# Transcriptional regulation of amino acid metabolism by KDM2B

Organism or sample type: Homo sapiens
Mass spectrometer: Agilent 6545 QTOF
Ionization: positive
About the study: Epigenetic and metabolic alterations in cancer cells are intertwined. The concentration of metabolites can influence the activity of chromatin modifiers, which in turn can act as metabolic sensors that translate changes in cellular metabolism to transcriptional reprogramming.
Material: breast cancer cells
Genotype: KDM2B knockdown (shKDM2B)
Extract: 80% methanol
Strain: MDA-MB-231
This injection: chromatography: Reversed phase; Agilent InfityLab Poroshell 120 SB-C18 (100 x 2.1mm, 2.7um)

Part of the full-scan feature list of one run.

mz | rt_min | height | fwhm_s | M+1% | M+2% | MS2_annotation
307.6526 | 0.96 | 1.9e6 | 7 | - | - |
300.6444 | 0.98 | 1.1e7 | 7 | 25 | - |
102.1154 | 0.98 | 9.8e6 | 8 | - | - |
93.6023 | 0.98 | 4.9e6 | 8 | - | - |
85.0891 | 0.98 | 4.1e6 | 8 | - | - |
174.1359 | 0.98 | 2.2e6 | 8 | 16 | - |
214.1392 | 1.00 | 1.7e6 | 4 | 14 | 14 |
145.6073 | 1.01 | 2.5e6 | 7 | - | - |
234.9608 | 1.02 | 1.8e6 | 5 | - | - |
247.0139 | 1.02 | 1.8e6 | 4 | 25 | - |
248.9761 | 1.02 | 1.8e6 | 5 | 15 | - |
119.0191 | 1.03 | 7.3e7 | 5 | 14 | - |
133.0346 | 1.03 | 5.2e7 | 5 | 13 | - |
105.0035 | 1.03 | 3.6e7 | 5 | 14 | 15 |
116.9861 | 1.03 | 2.5e7 | 5 | 2 | - |
102.9705 | 1.03 | 2.4e7 | 5 | 1 | - |
134.9964 | 1.03 | 2.2e7 | 5 | 2 | - |
120.9809 | 1.03 | 2.0e7 | 5 | 1 | - |
101.0087 | 1.03 | 1.9e7 | 5 | 13 | - |
137.0293 | 1.03 | 1.5e7 | 5 | 13 | 16 |
84.9602 | 1.03 | 1.3e7 | 5 | - | - |
86.9931 | 1.03 | 1.1e7 | 5 | - | - |
147.0135 | 1.03 | 1.1e7 | 4 | 11 | 88 |
151.0448 | 1.03 | 8.7e6 | 5 | 15 | - |
123.0138 | 1.03 | 8.5e6 | 5 | 14 | 15 |
162.9910 | 1.03 | 6.1e6 | 5 | - | - |
165.0242 | 1.03 | 6.1e6 | 5 | 10 | - |
142.0346 | 1.03 | 4.5e6 | 5 | - | - |
232.9988 | 1.03 | 4.5e6 | 4 | 27 | - |
128.0190 | 1.03 | 4.1e6 | 4 | 12 | - |
130.9649 | 1.03 | 3.3e6 | 5 | - | - |
218.9832 | 1.03 | 3.1e6 | 4 | - | - |
216.9500 | 1.03 | 2.8e6 | 5 | 12 | - |
179.0395 | 1.03 | 2.5e6 | 5 | 11 | - |
230.9656 | 1.03 | 2.4e6 | 5 | 11 | - |
153.0068 | 1.03 | 2.3e6 | 3 | - | - |
166.9860 | 1.03 | 1.8e6 | 5 | - | - |
318.9364 | 1.05 | 1.8e6 | 3 | - | - |
334.9143 | 1.05 | 1.7e6 | 3 | - | - |
204.9564 | 1.06 | 9.9e6 | 3 | - | - |
220.9342 | 1.06 | 6.3e6 | 3 | - | - |
168.9956 | 1.06 | 1.7e6 | 3 | - | - |
154.9798 | 1.06 | 1.6e6 | 5 | - | - |
272.9439 | 1.08 | 1.0e7 | 3 | 13 | 15 |
408.9188 | 1.08 | 7.7e6 | 3 | 18 | - |
340.9309 | 1.08 | 7.3e6 | 3 | 15 | 12 |
288.9214 | 1.08 | 6.1e6 | 3 | - | - |
476.9057 | 1.08 | 5.3e6 | 3 | 19 | 16 |
612.8816 | 1.08 | 4.6e6 | 3 | 22 | - |
544.8939 | 1.08 | 4.5e6 | 3 | 25 | - |
356.9086 | 1.08 | 4.0e6 | 3 | - | - |
680.8692 | 1.08 | 3.8e6 | 3 | 28 | - |
424.8955 | 1.08 | 3.8e6 | 4 | - | - |
492.8837 | 1.08 | 3.1e6 | 3 | 11 | - |
560.8698 | 1.08 | 2.6e6 | 3 | - | - |
748.8561 | 1.08 | 2.5e6 | 3 | 31 | - |
628.8587 | 1.08 | 2.4e6 | 3 | - | - |
696.8454 | 1.08 | 2.1e6 | 3 | 18 | - |
816.8419 | 1.08 | 2.0e6 | 3 | - | - |
623.8781 | 1.08 | 1.9e6 | 3 | - | - |
657.8703 | 1.08 | 1.9e6 | 3 | 53 | - |
764.8327 | 1.08 | 1.7e6 | 3 | - | - |
600.2829 | 1.08 | 1.7e6 | 5 | - | - |
589.8846 | 1.08 | 1.7e6 | 3 | - | - |
226.9511 | 1.09 | 1.4e8 | 3 | 3 | 1 |
203.2226 | 1.09 | 9.8e7 | 5 | 11 | 1 | C10H26N4 [M+H]+
158.9639 | 1.09 | 4.7e7 | 4 | 3 | - |
362.9260 | 1.09 | 4.0e7 | 3 | 5 | 2 |
294.9384 | 1.09 | 3.5e7 | 3 | 5 | 2 |
430.9127 | 1.09 | 3.4e7 | 3 | 7 | 2 |
498.9004 | 1.09 | 2.4e7 | 3 | 8 | 3 |
566.8884 | 1.09 | 2.3e7 | 3 | 8 | 3 |
634.8749 | 1.09 | 1.6e7 | 3 | 10 | 3 |
702.8643 | 1.09 | 1.6e7 | 3 | 12 | - |
242.9247 | 1.09 | 1.5e7 | 3 | 3 | - |
770.8512 | 1.09 | 1.0e7 | 3 | 14 | - |
838.8356 | 1.09 | 6.7e6 | 2 | 16 | - |
378.8991 | 1.09 | 5.1e6 | 3 | - | - |
310.9118 | 1.09 | 4.9e6 | 3 | - | - |
446.8860 | 1.09 | 4.2e6 | 3 | - | - |
906.8236 | 1.09 | 3.1e6 | 2 | - | - |
582.8616 | 1.09 | 3.0e6 | 2 | - | - |
514.8742 | 1.09 | 2.8e6 | 3 | - | - |
804.8444 | 1.09 | 2.2e6 | 2 | - | - |
676.8555 | 1.09 | 2.2e6 | 2 | 20 | - |
174.9374 | 1.09 | 2.0e6 | 3 | - | - |
718.8377 | 1.09 | 1.9e6 | 2 | - | - |
631.8649 | 1.09 | 1.9e6 | 3 | - | - |
597.8731 | 1.09 | 1.8e6 | 3 | - | - |
872.8325 | 1.09 | 1.7e6 | 2 | - | - |
744.8428 | 1.09 | 1.7e6 | 2 | - | - |
974.8102 | 1.09 | 1.7e6 | 2 | - | - |
146.1651 | 1.10 | 2.8e8 | 10 | 8 | - | C7H20N3+
90.9771 | 1.10 | 6.9e7 | 5 | 1 | 1 |
129.1384 | 1.10 | 2.2e7 | 9 | 7 | - | C7H17N2+
112.1122 | 1.10 | 7.4e6 | 11 | 8 | - | C7H14N+
365.2753 | 1.10 | 2.5e6 | 3 | 16 | - |
168.1466 | 1.10 | 2.4e6 | 5 | - | - |
160.1806 | 1.10 | 2.0e6 | 8 | - | - |
300.9041 | 1.11 | 2.3e7 | 3 | - | - |
232.9172 | 1.11 | 2.3e7 | 3 | - | - |
308.2167 | 1.11 | 1.3e7 | 4 | 14 | - |
278.9226 | 1.11 | 1.3e7 | 3 | - | - |
368.8923 | 1.11 | 1.1e7 | 2 | - | - |
352.8757 | 1.11 | 1.1e7 | 2 | - | - |
330.8935 | 1.11 | 5.5e6 | 2 | - | - |
89.1077 | 1.11 | 5.1e6 | 7 | - | - |
218.1857 | 1.11 | 2.6e6 | 10 | - | - |
251.1596 | 1.11 | 2.4e6 | 8 | - | - |
248.8906 | 1.11 | 2.4e6 | 2 | - | - |
164.9299 | 1.12 | 8.4e7 | 3 | - | - |
142.9481 | 1.12 | 8.2e7 | 3 | - | - |
216.9223 | 1.12 | 2.2e7 | 3 | - | - |
262.9068 | 1.12 | 1.6e7 | 3 | - | - |
222.8883 | 1.12 | 1.5e7 | 2 | - | - |
290.8758 | 1.12 | 1.1e7 | 3 | - | - |
180.9036 | 1.12 | 8.5e6 | 3 | - | - |
268.8939 | 1.12 | 8.4e6 | 2 | - | - |
284.8885 | 1.12 | 8.1e6 | 2 | - | - |
218.9194 | 1.12 | 6.9e6 | 3 | - | - |
320.8644 | 1.12 | 6.3e6 | 2 | - | - |
224.8852 | 1.12 | 5.0e6 | 2 | - | - |
348.8337 | 1.12 | 3.9e6 | 2 | - | - |
404.8465 | 1.12 | 3.4e6 | 2 | - | - |
344.8439 | 1.12 | 2.6e6 | 2 | - | - |
276.8775 | 1.12 | 2.5e6 | 2 | - | - |
350.8306 | 1.12 | 2.1e6 | 2 | - | - |
244.8703 | 1.12 | 2.0e6 | 2 | - | - |
266.8489 | 1.18 | 1.8e7 | 3 | - | - |
264.8519 | 1.18 | 1.8e7 | 3 | - | - |
96.9220 | 1.18 | 1.6e7 | 3 | - | - |
324.8072 | 1.18 | 1.2e7 | 3 | - | - |
322.8107 | 1.18 | 9.9e6 | 3 | - | - |
382.7653 | 1.18 | 9.0e6 | 3 | - | - |
380.7684 | 1.18 | 6.2e6 | 3 | - | - |
440.7255 | 1.18 | 6.1e6 | 3 | - | - |
326.8040 | 1.18 | 5.7e6 | 3 | - | - |
98.9190 | 1.18 | 5.2e6 | 3 | - | - |
442.7221 | 1.18 | 4.7e6 | 3 | - | - |
498.6839 | 1.18 | 3.8e6 | 3 | - | - |
500.6809 | 1.18 | 3.6e6 | 3 | - | - |
112.8958 | 1.18 | 3.1e6 | 3 | - | - |
438.7273 | 1.18 | 3.1e6 | 3 | - | - |
330.7522 | 1.18 | 2.9e6 | 4 | - | - |
210.8873 | 1.18 | 2.8e6 | 3 | - | - |
388.7110 | 1.18 | 2.7e6 | 4 | - | - |
203.2225 | 1.18 | 2.6e6 | 3 | - | - |
212.8385 | 1.18 | 2.6e6 | 4 | - | - |
558.6394 | 1.18 | 2.5e6 | 3 | - | - |
514.6773 | 1.18 | 2.4e6 | 3 | - | - |
394.7927 | 1.18 | 2.4e6 | 3 | - | - |
556.6412 | 1.18 | 2.3e6 | 3 | - | - |
616.5976 | 1.18 | 2.2e6 | 3 | - | - |
516.6754 | 1.18 | 1.9e6 | 4 | - | - |
444.7191 | 1.18 | 1.9e6 | 3 | - | - |
446.6691 | 1.18 | 1.8e6 | 4 | - | - |
502.6765 | 1.18 | 1.8e6 | 3 | - | - |
560.6361 | 1.18 | 1.7e6 | 3 | - | - |
89.1077 | 1.18 | 1.7e6 | 3 | - | - |
296.8208 | 1.18 | 1.6e6 | 4 | - | - |
80.9484 | 1.19 | 6.7e7 | 4 | - | - |
206.0551 | 1.19 | 5.5e7 | 3 | - | - |
206.8937 | 1.19 | 3.0e7 | 3 | - | - |
256.8202 | 1.19 | 2.9e7 | 4 | - | - |
82.9454 | 1.19 | 2.9e7 | 4 | - | - |
216.9224 | 1.19 | 2.8e7 | 3 | - | - |
138.9062 | 1.19 | 2.6e7 | 4 | - | - |
90.9771 | 1.19 | 2.5e7 | 3 | - | - |
254.8235 | 1.19 | 2.3e7 | 4 | - | - |
208.8904 | 1.19 | 1.8e7 | 3 | - | - |
140.9034 | 1.19 | 1.7e7 | 4 | - | - |
198.8618 | 1.19 | 1.7e7 | 4 | - | - |
196.8649 | 1.19 | 1.7e7 | 4 | - | - |
258.8174 | 1.19 | 1.3e7 | 3 | - | - |
314.7784 | 1.19 | 1.3e7 | 4 | - | - |
148.9350 | 1.19 | 9.0e6 | 3 | - | - |
312.7817 | 1.19 | 8.9e6 | 4 | - | - |
372.7373 | 1.19 | 8.8e6 | 4 | - | - |
280.8465 | 1.19 | 8.6e6 | 4 | - | - |
316.7756 | 1.19 | 8.3e6 | 3 | - | - |
218.9194 | 1.19 | 8.2e6 | 3 | - | - |
158.9638 | 1.19 | 7.5e6 | 2 | - | - |
374.7348 | 1.19 | 6.6e6 | 4 | - | - |
384.7635 | 1.19 | 6.1e6 | 3 | - | - |
272.7941 | 1.19 | 6.0e6 | 4 | - | - |
200.8589 | 1.19 | 5.9e6 | 3 | - | - |
430.6964 | 1.19 | 5.5e6 | 4 | - | - |
282.8435 | 1.19 | 5.4e6 | 4 | - | - |
432.6934 | 1.19 | 5.2e6 | 4 | - | - |
370.7404 | 1.19 | 4.6e6 | 4 | - | - |
270.7971 | 1.19 | 4.5e6 | 4 | - | - |
338.8049 | 1.19 | 4.3e6 | 4 | - | - |
340.8025 | 1.19 | 4.1e6 | 4 | - | - |
232.8959 | 1.19 | 3.6e6 | 3 | - | - |
456.7199 | 1.19 | 3.5e6 | 4 | - | - |
490.6518 | 1.19 | 3.4e6 | 4 | - | - |
398.7601 | 1.19 | 3.2e6 | 4 | - | - |
228.0364 | 1.19 | 3.2e6 | 2 | - | - |
150.9321 | 1.19 | 3.0e6 | 3 | - | - |
214.8354 | 1.19 | 2.8e6 | 4 | - | - |
488.6542 | 1.19 | 2.7e6 | 4 | - | - |
428.6984 | 1.19 | 2.4e6 | 4 | - | - |
396.7641 | 1.19 | 2.4e6 | 4 | - | - |
454.7223 | 1.19 | 2.3e6 | 4 | - | - |
290.8755 | 1.19 | 2.2e6 | 3 | - | - |
285.9951 | 1.19 | 2.2e6 | 3 | - | - |
458.7168 | 1.19 | 2.1e6 | 4 | - | - |
510.7085 | 1.19 | 2.1e6 | 2 | - | - |
548.6107 | 1.19 | 2.0e6 | 4 | - | - |
492.6476 | 1.19 | 1.9e6 | 4 | - | - |
328.7556 | 1.19 | 1.8e6 | 4 | - | - |
496.6860 | 1.19 | 1.8e6 | 3 | - | - |
251.1596 | 1.19 | 1.7e6 | 3 | - | - |
336.8331 | 1.19 | 1.6e6 | 2 | - | - |
219.0263 | 1.20 | 2.0e7 | 3 | 7 | 7 |
175.1185 | 1.20 | 1.9e7 | 3 | 6 | - | Arginine, C6H14N4O2 [M+H]+
280.0913 | 1.20 | 1.4e7 | 5 | 8 | - |
264.0129 | 1.20 | 5.1e6 | 3 | - | - |
318.8200 | 1.20 | 3.9e6 | 5 | - | - |
112.0370 | 1.20 | 3.8e6 | 3 | - | - |
248.9982 | 1.20 | 3.7e6 | 3 | - | - |
156.0765 | 1.20 | 3.1e6 | 3 | - | - |
306.9566 | 1.20 | 1.9e6 | 3 | - | - |
157.1697 | 1.20 | 1.9e6 | 3 | - | - |
266.0105 | 1.20 | 1.8e6 | 3 | - | - |
390.7085 | 1.20 | 1.7e6 | 4 | - | - |
184.0732 | 1.21 | 1.6e8 | 3 | - | - |
203.0521 | 1.21 | 1.6e8 | 5 | 7 | - |
104.1073 | 1.21 | 1.6e8 | 3 | 5 | - | C5H14NO [M]+
147.0761 | 1.21 | 1.0e8 | 3 | - | - | C5H10N2O3 [M+H]+
130.0499 | 1.21 | 4.8e7 | 3 | - | - |
142.9480 | 1.21 | 4.3e7 | 9 | - | - |
169.0581 | 1.21 | 4.3e7 | 4 | - | - | C5H10N2O3 [M+Na]+
188.1755 | 1.21 | 2.8e7 | 4 | 9 | - | N1-Acetylspermidine, C9H21N3O [M+H]+
191.0399 | 1.21 | 1.4e7 | 4 | - | - |
90.0553 | 1.21 | 8.7e6 | 7 | - | - |
142.0473 | 1.21 | 6.8e6 | 5 | - | - |
318.9686 | 1.21 | 6.7e6 | 5 | 5 | 65 |
271.9641 | 1.21 | 5.1e6 | 3 | 5 | 32 |
260.8615 | 1.21 | 4.6e6 | 5 | - | - |
164.0291 | 1.21 | 4.1e6 | 4 | 6 | - |
249.9821 | 1.21 | 3.6e6 | 5 | - | - |
376.9271 | 1.21 | 3.5e6 | 3 | 6 | 96 |
152.0315 | 1.21 | 2.4e6 | 5 | - | - |
494.8421 | 1.21 | 2.2e6 | 3 | - | - |
145.9848 | 1.21 | 1.8e6 | 3 | - | - |
151.0474 | 1.21 | 1.7e6 | 4 | - | - |
258.1093 | 1.22 | 4.0e7 | 3 | 9 | - | C8H21NO6P+
120.9661 | 1.22 | 2.0e7 | 7 | - | - |
120.0656 | 1.22 | 1.8e7 | 5 | 4 | - |
192.0239 | 1.22 | 1.3e7 | 5 | 5 | - |
383.1152 | 1.22 | 1.1e7 | 4 | 12 | 3 |
261.0104 | 1.22 | 9.7e6 | 5 | 6 | 34 |
143.9878 | 1.22 | 6.4e6 | 4 | - | - |
102.0552 | 1.22 | 6.3e6 | 6 | - | - |
320.8649 | 1.22 | 4.0e6 | 8 | - | - |
333.9642 | 1.22 | 3.7e6 | 5 | - | - |
214.0054 | 1.22 | 3.7e6 | 5 | - | - |
310.9984 | 1.22 | 2.5e6 | 4 | - | - |
140.0372 | 1.22 | 2.2e6 | 5 | - | - |
438.9277 | 1.22 | 1.7e6 | 5 | - | - |
289.0165 | 1.22 | 1.7e6 | 3 | - | - |
137.0707 | 1.23 | 1.3e8 | 4 | 7 | - |
148.0600 | 1.23 | 7.0e7 | 5 | 6 | - |
162.1121 | 1.23 | 6.7e7 | 4 | 8 | - | C7H16NO3+
170.0423 | 1.23 | 2.4e7 | 5 | 6 | - |
311.9822 | 1.23 | 5.1e6 | 5 | 5 | - |
380.9693 | 1.23 | 3.7e6 | 5 | - | - |
260.1965 | 1.23 | 3.3e6 | 3 | 12 | - |
126.0217 | 1.23 | 2.8e6 | 4 | - | - |
98.9844 | 1.24 | 1.1e8 | 4 | - | - |
118.0863 | 1.24 | 2.9e7 | 5 | 6 | - |
323.0103 | 1.24 | 1.3e7 | 4 | 7 | 2 |
262.9065 | 1.24 | 1.2e7 | 6 | - | - |
309.1283 | 1.24 | 5.2e6 | 5 | - | - | C11H21N2O8+
290.0003 | 1.24 | 4.8e6 | 4 | - | - |
240.9242 | 1.24 | 4.4e6 | 5 | - | - |
382.8646 | 1.24 | 3.6e6 | 5 | - | - |
131.0103 | 1.24 | 3.4e6 | 3 | - | - |
409.9591 | 1.24 | 2.2e6 | 4 | - | - |
85.0288 | 1.24 | 2.1e6 | 9 | - | - |
431.9411 | 1.24 | 1.9e6 | 4 | - | - |
278.8804 | 1.24 | 1.6e6 | 5 | - | - |
114.0663 | 1.25 | 3.0e7 | 4 | - | - | C4H8N3O+
265.1108 | 1.25 | 2.4e7 | 5 | 13 | 4 |
198.0967 | 1.25 | 8.0e6 | 6 | 7 | - |
227.1246 | 1.25 | 6.6e6 | 3 | - | - | C8H15N6O2+
136.0479 | 1.25 | 2.5e6 | 5 | - | - |
180.0863 | 1.25 | 2.3e6 | 16 | - | - |
122.0714 | 1.25 | 2.3e6 | 3 | - | - |
245.1349 | 1.26 | 3.3e6 | 3 | - | - | C8H17N6O3+
249.1549 | 1.26 | 2.3e6 | 3 | - | - |
129.0657 | 1.28 | 4.8e6 | 5 | - | - |
310.1126 | 1.28 | 2.4e6 | 6 | 16 | - |
132.0767 | 1.29 | 4.9e8 | 4 | 5 | - | C4H10N3O2+
146.1173 | 1.29 | 1.5e7 | 3 | - | - |
263.1452 | 1.29 | 1.2e7 | 3 | 10 | - |
154.0585 | 1.29 | 7.3e6 | 4 | 4 | - |
115.0367 | 1.30 | 1.9e6 | 5 | - | - |
116.0707 | 1.31 | 5.7e8 | 5 | 5 | - |
138.0523 | 1.32 | 2.1e7 | 5 | 5 | - |
179.0480 | 1.32 | 6.4e6 | 3 | - | - | C5H10N2O3S [M+H]+
244.0788 | 1.32 | 4.1e6 | 5 | 9 | - |
231.1336 | 1.32 | 2.8e6 | 4 | 10 | - |
162.0758 | 1.32 | 2.8e6 | 4 | - | - |
201.0298 | 1.32 | 2.5e6 | 3 | - | - |
185.0416 | 1.33 | 3.6e6 | 8 | - | - |
150.1121 | 1.33 | 3.0e6 | 3 | - | - |
160.0341 | 1.33 | 2.9e6 | 5 | - | - |
127.0389 | 1.34 | 3.2e6 | 26 | - | - |
145.0493 | 1.37 | 9.6e6 | 25 | - | - | C6H9O4+
134.0268 | 1.37 | 5.1e6 | 4 | - | - |
335.0943 | 1.37 | 5.0e6 | 5 | 12 | - |
652.0515 | 1.37 | 4.7e6 | 8 | 20 | 5 |
674.0338 | 1.37 | 2.9e6 | 8 | 18 | 6 |
90.9770 | 1.37 | 2.7e6 | 5 | - | - |
630.0698 | 1.38 | 3.6e6 | 11 | 22 | 6 |
406.1313 | 1.38 | 1.8e6 | 4 | 16 | - |
296.0462 | 1.39 | 4.8e6 | 3 | 8 | 31 |
365.1045 | 1.39 | 2.3e6 | 3 | 13 | - |
471.9997 | 1.40 | 7.1e6 | 3 | 12 | - |
568.1833 | 1.40 | 3.2e6 | 3 | 21 | 5 |
346.0400 | 1.40 | 2.5e6 | 3 | - | - |
493.9825 | 1.40 | 2.1e6 | 3 | - | - |
428.0361 | 1.41 | 2.9e7 | 3 | 10 | 2 |
450.0181 | 1.41 | 2.0e7 | 4 | 10 | 2 | Adenosine 5'-diphosphate, C10H15N5O10P2 [M+Na]+
131.1177 | 1.41 | 1.8e7 | 3 | - | - | C6H14N2O [M+H]+
118.0864 | 1.41 | 1.6e7 | 3 | - | - |
193.0638 | 1.41 | 9.8e6 | 3 | - | - |
324.0588 | 1.41 | 5.6e6 | 3 | - | - |
128.0705 | 1.41 | 4.4e6 | 4 | - | - | C6H10NO2+
175.1075 | 1.41 | 4.2e6 | 3 | - | - |
277.1022 | 1.41 | 3.9e6 | 3 | - | - | C10H17N2O7+
529.9849 | 1.41 | 3.5e6 | 12 | 13 | 4 |
185.1282 | 1.41 | 3.4e6 | 3 | 17 | - |
577.9673 | 1.41 | 2.9e6 | 3 | 11 | - |
101.0600 | 1.41 | 2.7e6 | 3 | - | - |
194.0477 | 1.41 | 2.7e6 | 4 | - | - |
369.2485 | 1.41 | 2.2e6 | 4 | 17 | - |
100.0759 | 1.41 | 2.0e6 | 3 | - | - |
229.1180 | 1.42 | 3.5e6 | 3 | 10 | - |
508.0022 | 1.42 | 3.2e6 | 15 | 12 | - |
278.1232 | 1.42 | 3.0e6 | 3 | 11 | - |
444.0306 | 1.43 | 3.1e6 | 5 | 13 | 3 |
466.0126 | 1.43 | 2.6e6 | 5 | 10 | 2 |
157.0107 | 1.45 | 2.4e7 | 4 | 4 | - |
178.9923 | 1.45 | 8.5e6 | 3 | - | - |
160.1330 | 1.45 | 6.6e6 | 4 | 8 | - | C8H18NO2+
200.9743 | 1.45 | 1.9e6 | 4 | - | - |
167.0927 | 1.46 | 5.4e6 | 3 | 7 | - |
242.6413 | 1.46 | 3.7e6 | 5 | 23 | - |
347.0251 | 1.46 | 3.4e6 | 4 | 12 | - |
325.0427 | 1.46 | 3.3e6 | 4 | 12 | - |
551.9652 | 1.46 | 1.8e6 | 10 | 12 | 4 |
141.0657 | 1.47 | 3.6e6 | 3 | - | - |
244.0922 | 1.47 | 2.0e6 | 3 | - | - |
170.0422 | 1.48 | 7.6e6 | 3 | - | - |
148.0601 | 1.48 | 6.3e6 | 5 | 6 | - |
192.0322 | 1.49 | 9.8e6 | 7 | 6 | - |
214.0141 | 1.49 | 3.1e6 | 5 | - | - |
207.0431 | 1.49 | 2.4e6 | 3 | - | - |
229.0250 | 1.49 | 2.0e6 | 3 | - | - |
146.0809 | 1.50 | 4.6e6 | 36 | - | - | C6H12NO3+
162.0759 | 1.53 | 1.4e7 | 4 | - | - |
361.1818 | 1.53 | 1.7e6 | 4 | 14 | - | C13H25N6O6+
204.1227 | 1.54 | 1.0e8 | 5 | 10 | 1 | C9H18NO4+
140.0680 | 1.54 | 1.6e7 | 4 | 6 | - |
118.0863 | 1.55 | 5.3e8 | 4 | 5 | - |
348.0703 | 1.55 | 5.0e7 | 4 | 10 | 2 |
370.0511 | 1.55 | 1.2e7 | 3 | 10 | 2 |
392.0338 | 1.55 | 3.1e6 | 5 | 12 | - |
235.1641 | 1.55 | 1.8e6 | 3 | - | - | C10H23N2O4+
338.1007 | 1.58 | 6.6e6 | 7 | 12 | 4 |
136.0615 | 1.58 | 6.0e6 | 5 | - | - |
211.0682 | 1.60 | 3.4e6 | 4 | 8 | - | C7H12N2O4 [M+Na]+
189.0866 | 1.61 | 5.9e6 | 4 | 9 | - |
364.0647 | 1.61 | 4.2e6 | 3 | 11 | - |
112.0506 | 1.61 | 2.4e6 | 3 | - | - |
134.1173 | 1.62 | 4.8e6 | 3 | - | - | C6H16NO2+
168.0651 | 1.62 | 3.6e6 | 4 | - | - | C8H10NO3+
352.0538 | 1.62 | 2.9e6 | 3 | - | - |
139.0499 | 1.62 | 2.0e6 | 3 | - | - |
330.0722 | 1.63 | 2.7e7 | 8 | 11 | 4 |
686.0980 | 1.63 | 3.0e6 | 3 | 26 | - |
664.1161 | 1.64 | 3.2e7 | 5 | 27 | 6 |
332.5608 | 1.64 | 9.0e6 | 5 | 28 | - |
637.1557 | 1.64 | 6.0e6 | 7 | 25 | 11 |
971.1971 | 1.65 | 5.7e6 | 4 | 41 | 16 |
276.1185 | 1.65 | 4.3e6 | 4 | 9 | - | C10H18N3O6+
340.0803 | 1.65 | 4.1e6 | 5 | 12 | - |
306.1299 | 1.65 | 4.0e6 | 5 | - | - |
233.0580 | 1.65 | 2.4e6 | 4 | - | - | C8H13N2O4S+
324.0856 | 1.65 | 1.8e6 | 6 | 19 | - |
308.0911 | 1.66 | 1.1e9 | 5 | 11 | 5 |
615.1733 | 1.66 | 7.7e7 | 5 | 25 | 10 |
922.2593 | 1.66 | 5.7e6 | 5 | 32 | 23 |
179.0482 | 1.66 | 4.8e6 | 5 | - | - |
262.1280 | 1.67 | 2.3e6 | 5 | 15 | - | C11H20NO6+
280.1382 | 1.69 | 1.7e7 | 6 | 12 | - | C11H22NO7+
123.0553 | 1.69 | 1.5e7 | 8 | 8 | - | C6H6N2O [M+H]+
